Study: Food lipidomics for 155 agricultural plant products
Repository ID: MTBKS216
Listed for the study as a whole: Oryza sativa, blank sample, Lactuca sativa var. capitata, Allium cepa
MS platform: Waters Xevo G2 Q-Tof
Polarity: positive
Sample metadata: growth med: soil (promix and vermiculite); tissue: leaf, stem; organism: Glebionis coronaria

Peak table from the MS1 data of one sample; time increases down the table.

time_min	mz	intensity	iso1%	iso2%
9.01	890.057	3.3e2	81	-
9.01	125.106	3.1e2	-	-
9.02	190.956	6.5e2	-	-
9.02	880.622	6.0e2	-	-
9.02	688.495	5.4e2	-	-
9.02	715.515	5.2e2	-	-
9.02	894.532	4.7e2	-	-
9.02	203.178	4.3e2	-	-
9.02	944.849	4.0e2	-	-
9.02	892.536	3.8e2	-	-
9.02	842.788	2.9e2	-	-
9.02	881.576	4.4e2	-	-
9.02	691.501	4.1e2	-	-
9.02	1452.003	4.1e2	98	-
9.02	334.262	3.4e2	-	-
9.02	535.432	3.1e2	-	-
9.02	207.158	3.0e2	-	-
9.02	734.645	3.0e2	-	-
9.03	395.365	1.4e3	28	-
9.03	966.841	7.9e2	-	-
9.03	790.759	6.6e2	-	-
9.03	879.631	6.0e2	-	-
9.03	808.539	5.2e2	-	-
9.03	905.840	4.8e2	-	-
9.03	1033.825	3.5e2	-	-
9.03	796.678	3.4e2	-	-
9.03	392.293	3.3e2	-	-
9.03	790.726	6.1e2	-	-
9.03	879.614	5.6e2	-	-
9.03	563.541	4.1e2	-	-
9.03	903.761	4.0e2	-	-
9.03	733.669	3.1e2	-	-
9.03	988.863	3.0e2	-	-
9.03	832.777	1.1e3	-	-
9.03	690.501	9.7e2	-	-
9.03	929.825	7.8e2	-	-
9.03	429.375	4.7e2	-	-
9.03	894.562	4.5e2	49	-
9.03	759.550	4.2e2	-	-
9.03	784.589	3.9e2	-	-
9.03	1063.945	3.2e2	-	-
9.03	943.849	3.0e2	-	-
9.04	1023.901	1.4e3	-	-
9.04	882.615	3.8e2	-	-
9.04	978.835	3.0e2	-	-
9.04	790.744	1.0e3	-	-
9.04	396.372	7.8e2	-	-
9.04	928.842	6.5e2	-	-
9.04	694.649	5.6e2	-	-
9.05	149.024	8.0e2	-	-
9.05	169.136	6.7e2	-	-
9.05	758.572	6.4e2	-	-
9.05	712.486	6.3e2	-	-
9.05	967.852	3.9e2	-	-
9.05	808.567	3.4e2	-	-
9.05	832.790	8.4e2	-	-
9.05	241.198	6.7e2	-	-
9.05	190.960	6.1e2	-	-
9.05	781.493	6.1e2	-	-
9.05	903.842	4.5e2	-	-
9.05	279.154	3.6e2	-	-
9.05	780.564	3.4e2	-	-
9.05	987.862	3.3e2	-	-
9.05	713.479	3.1e2	-	-
9.06	881.609	6.8e2	-	-
9.06	966.868	5.9e2	-	-
9.06	1064.928	5.0e2	-	-
9.06	1032.832	4.3e2	-	-
9.06	716.527	4.1e2	-	-
9.06	111.093	3.9e2	-	-
9.06	750.742	7.3e2	-	-
9.06	410.384	5.9e2	-	-
9.06	994.865	3.0e2	-	-
9.07	1023.886	1.3e3	-	-
9.07	692.517	3.9e2	-	-
9.07	872.568	1.1e3	-	-
9.07	750.729	7.8e2	-	-
9.07	207.158	3.5e2	-	-
9.07	928.824	1.1e3	48	-
9.07	706.649	8.8e2	-	-
9.08	170.129	9.3e2	-	-
9.08	410.390	9.1e2	-	-
9.08	643.645	7.8e2	-	-
9.08	893.524	5.9e2	64	-
9.08	688.482	4.1e2	-	-
9.08	894.550	3.8e2	-	-
9.08	171.149	3.5e2	-	-
9.09	988.852	4.6e2	-	-
9.09	125.106	3.1e2	-	-
9.09	188.957	8.7e2	-	-
9.09	713.490	3.9e2	-	-
9.09	759.572	3.9e2	-	-
9.09	780.537	3.6e2	-	-
9.09	907.529	3.2e2	-	-
9.09	644.632	3.0e2	-	-
9.10	1023.921	8.7e2	-	-
9.10	695.463	4.4e2	-	-
9.10	994.882	3.0e2	-	-
9.10	893.537	7.6e2	-	-
9.10	970.879	4.3e2	-	-
9.10	562.530	3.2e2	-	-
9.10	880.803	4.7e2	-	-
9.10	167.032	4.7e2	-	-
9.11	537.440	7.4e2	-	-
9.11	903.816	4.0e2	-	-
9.11	190.957	7.2e2	-	-
9.11	712.483	6.8e2	-	-
9.11	707.650	4.5e2	57	-
9.11	697.477	4.4e2	-	-
9.11	695.442	3.7e2	-	-
9.12	147.931	9.9e2	-	-
9.12	782.571	7.8e2	-	-
9.12	1023.893	6.3e2	-	-
9.12	190.952	6.2e2	-	-
9.12	128.105	3.8e2	-	-
9.12	714.681	3.5e2	-	-
9.12	969.882	2.9e2	-	-
9.12	167.036	3.2e2	-	-
9.13	929.856	7.6e2	-	-
9.13	643.637	5.6e2	-	-
9.13	979.850	4.3e2	-	-
9.13	695.458	4.2e2	-	-
9.13	241.202	4.0e2	-	-
9.14	873.581	4.8e2	-	-
9.14	139.121	3.6e2	-	-
9.14	716.520	6.5e2	-	-
9.14	706.657	6.1e2	-	-
9.14	149.026	6.0e2	-	-
9.14	688.494	5.6e2	-	-
9.14	691.503	4.7e2	-	-
9.14	930.811	3.0e2	-	-
9.14	575.505	3.0e2	-	-
9.14	880.808	6.5e2	-	-
9.14	884.816	4.0e2	-	-
9.14	881.837	3.1e2	-	-
9.15	715.511	6.2e2	-	-
9.15	829.790	4.2e2	-	-
9.15	693.440	3.8e2	-	-
9.15	690.514	8.9e2	-	-
9.15	758.566	8.7e2	-	-
9.15	790.748	6.6e2	-	-
9.15	782.559	5.2e2	-	-
9.15	692.618	4.0e2	-	-
9.15	129.100	3.9e2	-	-
9.15	648.675	3.2e2	-	-
9.16	139.126	3.6e2	-	-
9.16	980.847	5.0e2	-	-
9.16	695.447	5.0e2	-	-
9.16	790.764	4.5e2	-	-
9.16	759.582	3.0e2	-	-
9.16	748.614	2.9e2	-	-
9.17	872.571	9.8e2	-	-
9.17	680.644	8.2e2	-	-
9.17	828.783	5.8e2	-	-
9.17	1005.838	4.5e2	-	-
9.17	537.445	4.4e2	-	-
9.17	188.959	8.9e2	-	-
9.17	1352.331	4.8e2	-	-
9.17	169.128	4.1e2	-	-
9.17	688.482	2.9e2	-	-
9.18	660.673	1.1e3	-	-
9.18	1069.736	5.9e2	-	-
9.18	955.846	3.2e2	-	-
9.18	279.156	2.9e2	-	-
9.18	149.024	7.9e2	-	-
9.18	758.581	6.1e2	-	-
9.18	1108.944	3.4e2	-	-
9.18	383.361	9.3e2	-	-
9.18	980.883	6.4e2	-	-
9.18	1350.370	3.9e2	-	-
9.18	710.476	3.0e2	-	-
9.19	680.635	1.3e3	-	-
9.19	322.267	4.4e2	-	-
9.19	954.852	3.7e2	-	-
9.19	118.087	3.4e2	-	-
9.19	748.625	3.1e2	-	-
9.20	1022.895	7.9e2	71	27
9.20	1021.900	5.5e2	-	-
9.20	384.365	4.8e2	-	-
9.20	791.738	4.2e2	-	-
9.20	780.545	2.9e2	-	-
9.20	681.636	6.5e2	-	-
9.20	188.958	6.3e2	-	-
9.20	980.866	5.2e2	-	-
9.20	682.644	4.9e2	-	-
9.21	383.368	1.4e3	-	-
9.21	712.466	5.9e2	-	-
9.23	997.799	7.7e2	-	-
9.23	392.769	6.5e2	64	-
9.23	715.502	6.4e2	-	-
9.23	781.552	4.3e2	-	-
9.23	1004.837	4.0e2	-	-
9.23	827.645	3.9e2	-	-
9.24	747.605	1.2e3	-	-
9.24	872.545	4.6e2	-	-
9.24	693.640	4.6e2	-	-
9.25	1020.885	7.0e2	-	-
9.25	1036.909	4.2e2	-	-
9.25	715.518	4.2e2	-	-
9.25	697.464	4.1e2	-	-
9.25	1062.890	3.8e2	-	-
9.25	691.492	3.7e2	-	-
9.25	395.361	8.8e2	-	-
9.25	1018.887	4.3e2	-	-
9.25	1063.873	3.4e2	-	-
9.26	1083.724	9.2e2	-	-
9.26	1084.714	6.2e2	-	-
9.26	880.795	3.1e2	-	-
9.27	395.369	9.3e2	-	-
9.27	981.861	6.9e2	-	-
9.27	748.623	5.6e2	-	-
9.27	784.518	4.5e2	-	-
9.27	1108.938	4.2e2	-	-
9.27	1050.926	4.0e2	-	-
9.28	391.292	1.0e3	-	-
9.28	694.638	7.8e2	-	-
9.28	1022.876	6.8e2	-	-
9.28	878.818	5.6e2	-	-
9.28	782.551	5.2e2	-	-
9.28	1108.895	4.6e2	-	-
9.28	954.853	4.0e2	74	-
9.29	690.503	1.0e3	-	-
9.29	872.585	5.9e2	-	-
9.29	980.880	4.6e2	61	-
9.29	873.573	2.9e2	-	-
9.30	391.281	1.2e3	32	-
9.30	1021.886	5.6e2	-	-
9.30	322.267	4.3e2	-	-
9.30	895.540	3.2e2	-	-
9.31	894.558	5.4e2	-	-
9.32	409.388	6.0e2	-	-
9.32	975.828	2.9e2	-	-
9.33	691.516	5.0e2	-	-
9.33	429.373	4.5e2	-	-
9.33	151.124	4.0e2	-	-
9.34	1034.861	1.3e3	-	-
9.34	170.125	7.6e2	-	-
9.34	758.555	6.8e2	-	-
9.34	784.556	6.8e2	-	-
9.34	712.496	5.9e2	-	-
9.34	537.439	5.8e2	-	-
9.34	695.462	5.5e2	-	-
9.35	207.160	3.6e2	-	-
9.35	1018.869	5.9e2	-	-
9.35	118.086	5.0e2	-	-
9.35	847.809	3.3e2	-	-
9.35	910.671	3.0e2	-	-
9.36	824.737	5.5e2	-	-
9.36	968.855	4.1e2	-	-
9.36	449.329	3.8e2	-	-
9.36	245.225	2.9e2	-	-
9.37	562.530	1.4e3	-	-
9.37	909.646	1.4e3	57	-
9.37	563.537	1.0e3	-	-
9.37	463.430	5.2e2	-	-
9.37	111.087	4.9e2	-	-
9.38	714.516	9.5e2	-	-
9.38	575.502	5.2e2	-	-
9.38	139.126	4.8e2	-	-
9.39	409.379	1.4e3	-	-
9.39	907.645	1.4e3	-	-
9.39	832.787	4.6e2	-	-
9.39	691.485	4.0e2	-	-
9.39	688.501	3.2e2	-	-
9.40	904.832	1.2e3	-	-
9.40	395.374	8.4e2	-	-
9.40	905.813	4.6e2	-	-
9.40	906.832	3.8e2	-	-
9.41	536.435	1.3e3	-	-
9.41	758.577	9.4e2	-	-
9.41	905.848	5.3e2	-	-
9.41	821.817	5.1e2	-	-
9.41	167.035	4.5e2	-	-
9.42	188.958	6.2e2	-	-
9.42	547.520	4.5e2	-	-
9.42	839.709	3.3e2	-	-
9.42	780.555	3.2e2	78	-
9.43	784.571	8.2e2	-	-
9.43	696.653	5.6e2	-	-
9.43	410.386	4.8e2	-	-
9.43	183.151	2.9e2	-	-
9.43	1432.058	2.9e2	-	-
9.44	645.657	1.2e3	-	-
9.44	845.786	9.7e2	-	-
9.44	690.511	9.7e2	-	-
9.44	907.654	6.5e2	-	-
9.44	905.828	6.1e2	-	-
9.44	735.673	3.5e2	-	-
9.44	139.122	3.2e2	-	-
9.44	873.586	3.0e2	-	-
9.45	846.808	6.8e2	-	-
9.45	1477.098	5.5e2	26	-
9.45	429.374	3.8e2	-	-
9.45	736.699	3.6e2	-	-
9.45	151.124	3.4e2	-	-
9.45	1007.905	3.4e2	-	-
9.45	710.483	3.2e2	-	-
9.45	1033.892	2.9e2	-	-
9.46	844.778	8.4e2	-	-
9.46	562.540	6.6e2	-	-
9.46	910.825	3.9e2	-	-
9.46	830.771	3.5e2	-	-
9.46	839.689	3.2e2	-	-
9.46	170.129	1.1e3	-	-
9.46	188.955	9.3e2	-	-
9.46	992.852	8.7e2	-	-
9.46	149.024	8.4e2	-	-
9.46	712.510	5.5e2	-	-
9.46	782.605	4.3e2	-	-
9.46	575.488	4.0e2	-	-
9.46	1347.235	3.5e2	-	-
9.46	111.093	3.3e2	-	-
9.47	713.495	8.7e2	-	-
9.47	930.859	8.6e2	-	-
9.47	991.936	4.6e2	26	-
9.47	398.394	4.1e2	28	-
9.47	714.502	1.1e3	54	-
9.47	1006.879	5.9e2	-	-
9.47	932.857	5.6e2	-	-
9.47	646.651	5.6e2	-	-
9.47	716.516	5.5e2	-	-
9.47	782.556	4.0e2	-	-
9.48	664.693	7.0e2	-	-
9.48	844.808	5.4e2	-	-
9.48	1007.870	3.6e2	-	-
9.48	391.283	1.4e3	-	-
9.48	190.956	7.9e2	-	-
9.48	1061.836	4.9e2	-	-
9.48	689.499	3.2e2	-	-
9.48	723.496	3.1e2	-	-
9.49	930.847	1.2e3	49	-
9.49	993.837	7.1e2	48	-
9.49	691.501	5.4e2	-	-
9.49	758.561	5.3e2	-	-
9.49	537.449	4.7e2	-	-
9.49	861.830	4.6e2	-	-
9.49	562.533	7.9e2	-	-
9.49	846.797	7.1e2	-	-
9.49	712.490	6.5e2	-	-
9.49	169.135	5.9e2	-	-
9.49	1060.854	5.6e2	-	-
9.49	975.890	5.4e2	-	-
9.49	990.934	4.2e2	-	-
9.49	271.243	3.2e2	-	-
9.49	844.791	1.0e3	-	-
9.49	327.296	5.9e2	-	-
9.49	845.767	4.5e2	-	-
9.50	285.256	7.2e2	-	-
9.50	992.860	6.5e2	-	-
9.51	907.639	1.1e3	-	-
9.51	663.658	5.8e2	-	-
9.51	749.773	5.2e2	-	-
9.51	285.259	4.3e2	-	-
9.51	169.131	3.7e2	-	-
9.51	824.749	3.3e2	-	-
9.52	845.803	3.8e2	-	-
9.52	171.149	3.4e2	-	-
9.52	992.807	3.2e2	-	-
9.53	536.436	9.8e2	-	-
9.53	114.095	5.1e2	-	-
9.53	259.240	3.1e2	-	-
9.53	909.642	9.4e2	60	-
9.53	749.762	9.0e2	-	-
9.53	888.806	6.2e2	-	-
9.53	823.739	4.3e2	-	-
9.53	824.735	3.8e2	-	-
9.53	563.541	3.5e2	-	-
9.54	188.960	8.1e2	-	-
9.54	190.960	7.7e2	-	-
9.54	823.706	4.2e2	-	-
9.54	750.781	4.2e2	-	-
9.54	129.100	3.5e2	-	-
9.54	125.109	3.2e2	-	-
9.54	847.820	2.9e2	-	-
9.54	907.619	8.2e2	-	-
9.54	832.805	3.1e2	-	-
9.55	861.818	7.3e2	25	-
9.55	719.469	3.8e2	-	-
9.55	409.388	1.2e3	-	-
9.55	111.096	3.7e2	-	-
9.55	1425.411	3.6e2	-	-
9.55	907.528	3.0e2	-	-
9.55	861.806	7.9e2	-	-
9.55	749.775	5.0e2	-	-
9.55	128.113	3.4e2	-	-
9.56	279.157	5.8e2	-	-
9.56	756.545	3.3e2	-	-
9.56	537.441	4.5e2	-	-
9.56	427.375	4.0e2	-	-
9.56	410.377	3.8e2	-	-
9.56	1426.396	3.2e2	-	-
9.57	872.575	1.1e3	77	-
9.57	690.518	6.8e2	-	-
9.57	780.533	3.9e2	-	-
9.57	983.894	3.4e2	-	-
9.57	713.482	3.0e2	-	-
9.57	241.204	7.2e2	-	-
9.57	170.132	7.2e2	-	-
9.58	982.878	6.5e2	-	-
9.58	895.538	3.0e2	-	-
